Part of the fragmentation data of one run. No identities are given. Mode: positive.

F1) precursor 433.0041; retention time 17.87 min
'59.066','78';'186.989','122';'186.993','122';'187.003','122';'268.992','482'
'268.997','1000';'269.001','722';'269.011','361';'269.034','78';'345.049','122'
'345.067','122';'351.006','78';'389.006','78';'432.999','761';'433.008','521'

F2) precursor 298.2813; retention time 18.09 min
'238.152','98';'248.239','152';'256.238','49';'258.321','49';'263.157','49'
'266.251','299';'266.258','299';'266.263','152';'280.235','49';'281.052','49'
'281.189','49';'281.220','49';'282.045','49';'298.277','652';'298.282','1000'

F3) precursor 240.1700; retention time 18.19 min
'127.085','1000';'127.090','577';'128.955','282';'195.119','282';'198.100','436'
'240.166','718';'240.173','1000'

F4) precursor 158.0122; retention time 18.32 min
'54.993','46';'97.991','190';'98.968','241';'98.975','1000';'98.979','569'
'98.982','287';'140.006','93';'158.011','944';'158.014','944'

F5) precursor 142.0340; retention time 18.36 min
'82.018','147';'83.000','196';'83.075','402';'83.079','196';'84.072','98'
'85.041','147';'124.020','147';'124.027','196';'142.031','1000'

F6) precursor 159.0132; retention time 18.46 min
'54.986','78';'98.977','1000';'141.052','78';'159.011','122'

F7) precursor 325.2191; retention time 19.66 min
'88.115','163';'223.100','109';'280.162','109';'280.901','109';'308.247','109'
'308.267','54';'325.221','1000'

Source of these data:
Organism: Homo sapiens
Preparation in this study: Plasma lipid extraction; UPLC (ACQUITY H-Class) coupled to TripleTOF 5600 mass spectrometer.
Material: plasma
Clinical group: healthy control
Title: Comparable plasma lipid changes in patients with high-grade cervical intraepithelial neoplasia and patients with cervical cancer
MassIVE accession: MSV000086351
